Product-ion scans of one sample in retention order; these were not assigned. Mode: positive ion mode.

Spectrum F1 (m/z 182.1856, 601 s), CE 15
83.0797|150 101.1016|166 121.0679|58 125.0992|39 139.9236|42 166.1517|869
167.1525|155 182.1845|999

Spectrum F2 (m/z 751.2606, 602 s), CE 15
184.0892|588 226.2526|223 262.0229|235 268.7517|799 287.0553|306 307.8936|646
330.1470|576 363.7936|999 375.2107|423 384.2528|329 389.1402|470 422.9750|364
425.2560|576 443.8433|270 462.0145|505 480.7867|400 565.3908|423 572.7069|623
594.6444|400 600.6118|294 643.0879|270 663.3669|717 671.7480|376 677.8114|388
694.2041|505 737.4553|317 749.7502|376 751.2645|400

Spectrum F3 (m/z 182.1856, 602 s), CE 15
83.0780|164 96.0709|115 100.1036|88 182.1829|999

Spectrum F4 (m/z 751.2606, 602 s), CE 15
94.0581|147 228.1110|197 258.1033|201 271.2227|306 327.0723|122 350.1823|272
363.4120|126 391.6867|201 410.7255|155 494.8378|164 534.7016|122 571.1815|298
614.4739|130 615.6785|126 622.5830|247 670.8157|398 671.3176|235 676.6434|105
693.1940|134 693.2174|122 703.6157|126 735.5025|185 735.7299|197 736.7775|117
738.4861|113 748.5774|281 751.2552|999 751.2697|353

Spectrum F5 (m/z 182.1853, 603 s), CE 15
83.0793|329 156.0809|298 182.1859|999

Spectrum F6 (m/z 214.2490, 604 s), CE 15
125.0662|89 128.9575|113 166.0127|176 214.2497|999

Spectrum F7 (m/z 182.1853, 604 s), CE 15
100.1058|236 122.0753|121 165.0978|65 182.1872|999

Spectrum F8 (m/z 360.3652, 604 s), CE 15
89.0527|13 91.0474|65 157.0838|28 160.8978|19 234.8483|35 248.1112|21
254.8852|20 255.1625|14 268.2992|460 268.8242|31 269.2994|135 269.3088|60
270.2416|15 293.0073|11 297.0452|13 304.7022|20 328.9576|23 344.2606|29
357.8339|43 360.3665|999

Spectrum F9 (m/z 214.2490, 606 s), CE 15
115.0488|362 127.0486|135 153.0670|173 180.1356|173 197.0656|107 214.2460|999
214.2509|889

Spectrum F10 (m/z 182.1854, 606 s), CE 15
53.9186|95 53.9330|72 82.0592|77 83.0797|105 104.9125|85 109.0056|61
110.0768|85 112.0712|77 120.0727|142 170.9839|198 182.1881|999

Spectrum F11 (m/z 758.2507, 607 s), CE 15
73.0398|126 126.0532|58 147.0586|161 149.0401|96 153.1860|55 207.0307|221
221.0801|219 222.0827|110 281.0502|999 282.0535|265 283.0433|74 283.0490|122
326.9693|193 341.0211|392 341.0379|56 341.1363|58 342.0215|165 343.0233|69
355.0717|145 356.0731|97 415.0435|235 416.0378|78 429.0902|190 460.9683|61
503.1138|177 740.0277|60 758.2416|88 758.2532|107

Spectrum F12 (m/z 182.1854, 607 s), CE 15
87.6656|132 91.0488|204 103.8025|105 138.1052|243 182.1885|999

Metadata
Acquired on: Waters SYNAPT G2-S
